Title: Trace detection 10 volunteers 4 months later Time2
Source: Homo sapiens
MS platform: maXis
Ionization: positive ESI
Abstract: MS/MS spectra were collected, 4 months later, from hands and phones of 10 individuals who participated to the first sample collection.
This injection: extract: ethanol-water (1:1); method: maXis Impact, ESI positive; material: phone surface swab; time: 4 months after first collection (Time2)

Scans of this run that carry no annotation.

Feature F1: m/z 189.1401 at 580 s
intense (>25%): 189.1384 | moderate (5-25%): 150.1227; 175.9330; 80.9512; 107.9611 | faint (<5%): 165.9345

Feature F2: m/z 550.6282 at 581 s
intense (>25%): 550.6287 | moderate (5-25%): 299.3492; 532.3777; 226.9562; 531.3680; 363.3597; 536.9889; 348.9231; 345.8629; 124.1185; 218.9197; 232.9297; 398.1660; 453.0526

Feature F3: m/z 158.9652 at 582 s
intense (>25%): 90.9771 | moderate (5-25%): 158.9642; 135.9826; 131.9613

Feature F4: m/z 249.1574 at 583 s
intense (>25%): 249.1573; 176.1234 | moderate (5-25%): 147.0397; 162.8727

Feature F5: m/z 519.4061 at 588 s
intense (>25%): 263.1638; 264.1613; 226.9548 | moderate (5-25%): 158.9626; 90.9743; 381.2845; 129.9936; 244.9268; 298.9218; 243.9311; 517.4008; 271.9068; 410.8672; 333.9391

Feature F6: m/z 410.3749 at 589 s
intense (>25%): 410.3755 | moderate (5-25%): 376.3213; 338.3472; 333.3149; 393.3477; 349.3348; 377.3254; 348.3271; 408.3611; 139.1462; 198.1812; 252.2344; 92.0576; 368.3832

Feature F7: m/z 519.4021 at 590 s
intense (>25%): 263.1645; 519.3989; 264.1607; 517.3558; 374.9845 | moderate (5-25%): 147.0689; 158.9667; 273.1716; 381.3238; 99.0444; 265.9862; 327.3382; 318.8991; 101.0650

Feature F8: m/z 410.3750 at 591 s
intense (>25%): 410.3774; 376.3223 | moderate (5-25%): 348.3266; 339.3434; 165.1721; 338.3372; 349.3227; 147.1269; 321.3167; 90.9800; 393.3502; 268.2633; 198.1925; 408.3176

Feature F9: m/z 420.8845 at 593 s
intense (>25%): 226.9528; 393.3585; 418.3235; 419.2276; 276.9445; 394.2529; 80.9461; 316.3031; 90.9762; 217.1275; 419.3417; 218.9220; 216.9248; 190.1423

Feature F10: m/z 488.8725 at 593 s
intense (>25%): 352.8944; 216.9248; 226.9508; 158.9631; 362.9216; 159.9652; 354.8864; 474.9283 | moderate (5-25%): 226.2209; 90.9771; 447.3528; 216.9663; 422.8949; 487.1193

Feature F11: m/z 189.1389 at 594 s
intense (>25%): 189.1401 | moderate (5-25%): 80.9491; 149.1180; 160.1189; 165.9609; 147.9271; 134.0941; 106.9013

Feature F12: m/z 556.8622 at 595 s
intense (>25%): 158.9641; 420.8868; 226.9520; 362.9271; 216.9238; 90.9778; 150.1257; 284.9266; 280.9297; 354.9062; 230.9329; 541.8661; 294.9469; 432.3477

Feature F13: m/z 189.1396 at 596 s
intense (>25%): 189.1400 | moderate (5-25%): 147.1051; 149.1348; 134.0984; 147.9342; 80.9515; 121.9634

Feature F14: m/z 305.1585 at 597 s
intense (>25%): 305.1563 | moderate (5-25%): 90.9794; 192.1395; 258.8994; 238.9180 | faint (<5%): 91.0558; 212.2428; 251.7760; 153.1422; 218.9137; 216.8984; 260.8983; 264.1228; 303.1165

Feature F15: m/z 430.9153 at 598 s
intense (>25%): 226.9534; 362.9225; 158.9637 | moderate (5-25%): 429.3976; 429.1585; 149.0204; 224.9352; 220.9409; 86.1019; 430.9125; 306.8974; 362.2491; 289.9301; 200.2428

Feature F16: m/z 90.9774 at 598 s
intense (>25%): 79.0196; 90.9763; 88.0238; 88.0043

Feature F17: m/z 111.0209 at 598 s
intense (>25%): 109.0195; 100.0122; 91.0072; 97.0081; 89.0009; 106.0134; 88.0210; 111.0214; 79.0175; 79.9980; 101.0106; 88.0052 | moderate (5-25%): 98.9572; 92.0804

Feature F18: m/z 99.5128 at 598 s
intense (>25%): 88.0241; 97.0083; 98.0073; 88.0060; 78.9972; 96.0078; 97.0304 | moderate (5-25%): 79.9054; 89.0013; 89.0276; 80.9478; 90.0181; 81.0105

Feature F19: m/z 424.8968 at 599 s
intense (>25%): 288.9240; 220.9362; 382.8483 | moderate (5-25%): 423.2093; 252.8952; 393.3438; 232.8538; 313.2025; 381.3700; 90.9738; 342.8567; 147.1194; 270.8998; 226.9512

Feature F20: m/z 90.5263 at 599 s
intense (>25%): 88.0235; 79.0172 | moderate (5-25%): 88.0862; 88.0034; 78.9971; 81.0104; 87.9557; 88.0556

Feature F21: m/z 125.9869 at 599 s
intense (>25%): 84.9608; 125.9863; 97.9401; 116.9696 | moderate (5-25%): 102.9706; 120.9877; 88.9524 | faint (<5%): 85.0066

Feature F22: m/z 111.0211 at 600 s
intense (>25%): 88.0240; 98.9598; 87.0043; 106.0138; 88.0064; 100.0326; 109.0223; 99.0116; 100.0142; 100.9567; 111.0203; 79.0148; 78.0008 | moderate (5-25%): 97.0306

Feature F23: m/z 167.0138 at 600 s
intense (>25%): 125.9852; 84.9593; 143.9973; 162.0099 | moderate (5-25%): 126.9720; 144.9890; 151.9696; 108.9021; 124.9766; 134.9893; 142.9704; 140.9501; 102.9664; 152.9575

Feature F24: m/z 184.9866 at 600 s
intense (>25%): 143.9598; 161.9686; 99.9687; 162.0081; 116.9720; 117.9801; 125.9874; 143.9978; 114.9726; 184.9864; 163.9678; 128.9552; 119.9741; 101.9631

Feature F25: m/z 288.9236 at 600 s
intense (>25%): 220.9344; 248.9028; 275.9048; 240.9958; 206.8840; 248.8695; 252.9235; 275.9445; 140.9147; 237.9050; 162.9386; 285.9584; 90.9728; 266.9083

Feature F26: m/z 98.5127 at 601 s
intense (>25%): 87.0040; 88.0225 | moderate (5-25%): 77.9968; 79.0194; 88.0045; 97.0090; 96.0085; 91.0082; 90.9475; 89.9840 | faint (<5%): 79.0024; 83.0926

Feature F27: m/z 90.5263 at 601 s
intense (>25%): 88.0237; 79.0175; 87.0054 | moderate (5-25%): 78.9847; 89.0256 | faint (<5%): 77.0912

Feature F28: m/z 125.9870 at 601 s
intense (>25%): 84.9598 | moderate (5-25%): 102.9785; 125.9881; 115.0254; 94.0444; 110.9532; 114.0201; 116.9781

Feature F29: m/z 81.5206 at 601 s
intense (>25%): 79.0174 | moderate (5-25%): 79.5145; 81.5181; 76.5139; 78.9617
